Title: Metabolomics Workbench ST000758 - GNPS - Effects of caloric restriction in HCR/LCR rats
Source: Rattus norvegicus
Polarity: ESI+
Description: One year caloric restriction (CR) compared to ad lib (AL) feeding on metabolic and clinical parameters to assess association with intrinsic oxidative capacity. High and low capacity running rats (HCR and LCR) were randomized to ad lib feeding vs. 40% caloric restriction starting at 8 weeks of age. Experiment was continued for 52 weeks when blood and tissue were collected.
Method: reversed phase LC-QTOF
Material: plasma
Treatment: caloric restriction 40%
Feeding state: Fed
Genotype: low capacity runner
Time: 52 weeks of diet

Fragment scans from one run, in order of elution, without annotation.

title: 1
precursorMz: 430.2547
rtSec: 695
x: [88.1140,149.0900,165.0910,166.0954,177.0901,192.1098,206.1258,289.2134,413.3004,430.2555]
y: [50,18,100,42,18,14,15,15,27,87]

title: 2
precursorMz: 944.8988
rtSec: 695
x: [369.3546,601.5323,643.5978,645.6169,647.6218,647.6445,649.6479,663.6144,671.6288,944.8919]
y: [19,11,16,43,34,29,12,21,25,100]

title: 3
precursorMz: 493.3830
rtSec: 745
x: [60.0837,102.1285,103.1318,364.1759,476.3047]
y: [2,100,28,1,2]

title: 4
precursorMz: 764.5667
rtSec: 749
x: [102.1282,184.0744,579.5345,616.1824,617.1777,764.5715]
y: [10,2,26,3,15,100]

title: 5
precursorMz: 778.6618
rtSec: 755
x: [221.0474,237.0427,473.3287,479.3044,491.3398,617.1763,731.5891,743.6198,761.6284,778.6561]
y: [9,7,13,5,16,8,6,100,32,83]

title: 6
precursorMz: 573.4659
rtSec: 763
x: [59.0629,88.1142,182.1912,183.1941,415.2766,453.1928,513.1871,513.2222,538.4904,573.4626]
y: [17,2,6,2,6,2,4,6,10,100]

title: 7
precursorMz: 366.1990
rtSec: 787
x: [88.1133,201.0458,277.2138,279.0932,295.2249,331.2601,349.2089,349.2617,349.2960,366.1977]
y: [63,13,1,100,3,3,2,6,4,14]

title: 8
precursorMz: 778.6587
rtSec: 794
x: [221.0473,237.0422,473.3290,491.3419,617.1779,725.6129,743.6198,760.6475,761.6323,778.6569]
y: [10,10,15,17,7,5,100,4,26,79]

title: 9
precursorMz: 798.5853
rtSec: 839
x: [113.1322,149.0233,167.0336,261.1513,279.1611,391.2845,408.3085,738.4254,798.5855]
y: [2,22,7,4,10,100,5,3,18]

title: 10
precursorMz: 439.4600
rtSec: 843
x: [88.1136,102.1282,214.9542,256.9651,319.1949,352.1100,352.3617,379.0304,422.3503,439.4619]
y: [100,16,15,10,21,17,11,8,14,43]

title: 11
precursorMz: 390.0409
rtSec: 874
x: [88.1135,102.1275,181.0169,245.2353,349.0602,355.0726,355.2529,355.2841,373.2315,373.3121]
y: [36,23,36,19,17,28,25,79,21,100]

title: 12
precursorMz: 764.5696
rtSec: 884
x: [102.1284,184.0763,579.5338,616.1758,617.1777,704.2513,764.5723]
y: [10,1,26,5,24,1,100]

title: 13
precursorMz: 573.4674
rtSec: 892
x: [59.0628,182.1887,183.1917,412.3485,413.2690,415.2741,453.1998,513.1710,513.1866,573.4661]
y: [25,3,3,2,2,4,2,3,11,100]

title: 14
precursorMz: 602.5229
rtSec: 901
x: [88.1132,385.3266,427.3053,455.3373,483.3712,525.2228,537.2563,602.5155]
y: [64,2,2,1,7,2,2,100]

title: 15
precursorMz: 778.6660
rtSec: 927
x: [221.0483,237.0426,473.3289,479.3000,491.3386,507.3383,617.1772,743.6224,761.6287,778.6580]
y: [13,8,17,4,19,5,9,100,24,90]

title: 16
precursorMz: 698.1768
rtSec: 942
x: [521.1430,594.1682,638.1583,656.1672,698.1793]
y: [21,38,100,77,94]

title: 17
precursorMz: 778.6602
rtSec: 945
x: [221.0482,237.0432,461.2935,473.3289,479.3038,491.3380,617.1772,743.6201,761.6289,778.6575]
y: [12,9,5,15,6,18,8,100,23,77]

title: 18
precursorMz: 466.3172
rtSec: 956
x: [74.0963,88.1137,102.1291,136.9203,405.9994,406.0136,422.0141,431.0901,466.3140]
y: [4,52,5,3,2,5,5,9,100]

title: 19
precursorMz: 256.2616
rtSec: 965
x: [59.0515,77.0399,89.0608,105.0346,133.0855,154.9773,163.0758,239.1277,239.1487,256.2640]
y: [5,4,3,27,3,8,74,23,24,100]

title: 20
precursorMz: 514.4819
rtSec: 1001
x: [88.1129,100.1137,102.1257,514.4803]
y: [99,7,1,100]

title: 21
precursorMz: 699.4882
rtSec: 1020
x: [309.1285,499.1579,522.1443,579.5311,595.1718,601.5140,639.1588,657.1683,657.2085,699.4916]
y: [1,1,7,18,13,22,37,27,1,100]

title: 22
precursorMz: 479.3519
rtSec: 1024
x: [88.1132,89.1167]
y: [100,23]

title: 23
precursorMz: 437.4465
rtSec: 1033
x: [88.1132,149.0222,256.9646,274.9743,316.9921,350.3352,377.0079,377.1970,420.3226,437.4471]
y: [65,9,100,22,9,17,6,9,23,36]

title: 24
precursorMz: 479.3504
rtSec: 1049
x: [88.1133,89.1165]
y: [100,20]

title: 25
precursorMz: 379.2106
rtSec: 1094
x: [149.0231,172.9431,214.9543,232.9640,256.9632,257.0046,258.9421,274.9692,275.0104,276.9536]
y: [18,18,100,20,21,9,16,10,14,16]

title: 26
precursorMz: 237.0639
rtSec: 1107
x: [98.9762,116.9693,116.9859,158.9966,159.0335,177.0081,177.0440,195.0350,219.0149,219.0537]
y: [100,6,8,57,29,13,10,7,7,12]
